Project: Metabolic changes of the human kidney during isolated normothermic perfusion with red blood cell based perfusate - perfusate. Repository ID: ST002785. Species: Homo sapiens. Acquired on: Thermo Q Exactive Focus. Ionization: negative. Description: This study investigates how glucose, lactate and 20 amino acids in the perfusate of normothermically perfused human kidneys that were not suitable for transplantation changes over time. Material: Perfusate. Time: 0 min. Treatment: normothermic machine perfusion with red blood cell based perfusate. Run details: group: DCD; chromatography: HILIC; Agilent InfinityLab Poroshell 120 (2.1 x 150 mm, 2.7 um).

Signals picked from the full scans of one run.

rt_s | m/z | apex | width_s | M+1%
207 | 353.987 | 3.3e4 | 25 | -
207 | 332.915 | 1.8e5 | 46 | -
207 | 251.945 | 1.4e5 | 44 | -
207 | 301.982 | 1.2e5 | 23 | -
207 | 329.482 | 1.2e5 | 23 | -
207 | 356.982 | 8.9e4 | 22 | -
207 | 409.986 | 5.7e4 | 24 | -
207 | 356.915 | 5.7e4 | 28 | -
207 | 209.934 | 5.1e4 | 59 | -
207 | 319.241 | 4.3e4 | 32 | -
207 | 434.893 | 4.0e4 | 28 | -
207 | 358.980 | 3.6e4 | 14 | -
207 | 490.490 | 3.5e4 | 21 | -
208 | 254.939 | 2.0e5 | 50 | -
208 | 178.949 | 6.3e4 | 30 | -
208 | 199.954 | 5.8e4 | 36 | -
208 | 200.951 | 3.6e4 | 38 | -
208 | 277.941 | 3.5e4 | 26 | -
208 | 282.935 | 2.9e4 | 28 | -
208 | 199.970 | 2.0e5 | 30 | -
208 | 312.908 | 1.3e5 | 45 | -
208 | 253.942 | 9.9e4 | 50 | -
208 | 499.656 | 4.5e4 | 4 | -
208 | 693.999 | 2.9e4 | 23 | -
208 | 328.484 | 1.0e5 | 29 | -
208 | 303.979 | 8.9e4 | 34 | -
210 | 234.931 | 5.5e4 | 40 | -
211 | 257.939 | 1.3e5 | 119 | -
211 | 311.912 | 3.7e4 | 38 | -
211 | 221.970 | 6.6e4 | 61 | -
212 | 209.045 | 3.2e4 | 16 | -
213 | 222.968 | 2.4e5 | 64 | -
213 | 163.840 | 2.1e5 | 100 | -
213 | 280.938 | 7.4e4 | 57 | -
213 | 225.024 | 3.3e4 | 20 | -
213 | 176.859 | 2.9e4 | 74 | -
213 | 286.925 | 5.8e4 | 20 | -
213 | 180.859 | 5.8e4 | 94 | -
214 | 151.026 | 2.4e5 | 37 | -
214 | 165.837 | 2.2e5 | 99 | -
214 | 236.918 | 3.1e4 | 18 | -
214 | 118.927 | 5.2e4 | 107 | -
214 | 239.005 | 1.7e5 | 16 | -
214 | 202.961 | 3.9e4 | 55 | -
214 | 311.222 | 3.5e4 | 18 | -
215 | 288.922 | 5.4e4 | 36 | -
215 | 142.925 | 5.2e4 | 32 | -
215 | 156.945 | 4.9e4 | 47 | -
215 | 177.860 | 4.2e4 | 93 | -
215 | 290.011 | 3.1e4 | 17 | -
215 | 186.002 | 2.0e5 | 14 | -
216 | 132.954 | 1.3e5 | 112 | -
216 | 123.022 | 4.4e4 | 22 | -
216 | 85.029 | 3.4e4 | 174 | -
217 | 237.008 | 1.6e5 | 17 | -
217 | 222.080 | 6.2e4 | 76 | -
217 | 241.002 | 5.8e4 | 15 | -
217 | 292.008 | 4.9e4 | 11 | -
217 | 151.022 | 3.7e4 | 25 | -
217 | 259.936 | 5.6e4 | 73 | -
217 | 110.899 | 4.8e4 | 111 | -
218 | 277.060 | 1.5e5 | 37 | 14
218 | 173.968 | 1.8e5 | 12 | -
218 | 149.025 | 1.1e5 | 26 | -
218 | 268.801 | 8.0e4 | 23 | -
218 | 175.964 | 9.2e4 | 11 | -
218 | 162.931 | 3.9e4 | 12 | -
218 | 187.999 | 3.5e4 | 12 | -
219 | 201.983 | 4.9e4 | 11 | -
219 | 212.839 | 3.9e4 | 29 | -
219 | 284.775 | 3.3e4 | 8 | -
220 | 265.039 | 4.6e4 | 8 | -
220 | 270.798 | 6.0e4 | 21 | -
220 | 266.804 | 5.1e4 | 21 | -
220 | 293.176 | 3.8e4 | 60 | -
221 | 297.064 | 1.2e5 | 22 | -
221 | 229.119 | 7.5e4 | 55 | -
221 | 279.057 | 5.5e4 | 27 | -
221 | 267.036 | 4.7e4 | 12 | -
221 | 205.987 | 3.9e4 | 19 | -
221 | 248.080 | 3.6e4 | 5 | -
221 | 441.966 | 3.1e4 | 20 | -
221 | 437.973 | 6.0e4 | 36 | -
222 | 210.842 | 8.9e4 | 31 | -
222 | 299.061 | 7.4e4 | 25 | -
222 | 208.845 | 6.9e4 | 30 | -
222 | 154.881 | 6.5e4 | 45 | -
222 | 143.071 | 6.3e4 | 107 | -
222 | 497.928 | 3.0e4 | 16 | -
223 | 263.084 | 1.8e5 | 26 | -
223 | 382.010 | 1.3e5 | 51 | 14
223 | 112.020 | 5.7e4 | 3 | -
223 | 134.852 | 4.2e4 | 18 | -
223 | 105.019 | 3.8e4 | 15 | -
224 | 134.937 | 3.9e4 | 5 | -
224 | 117.056 | 1.6e5 | 48 | -
225 | 150.886 | 1.8e5 | 45 | -
225 | 262.090 | 4.5e4 | 26 | -
225 | 152.884 | 1.7e5 | 48 | -
226 | 134.854 | 4.8e4 | 10 | -
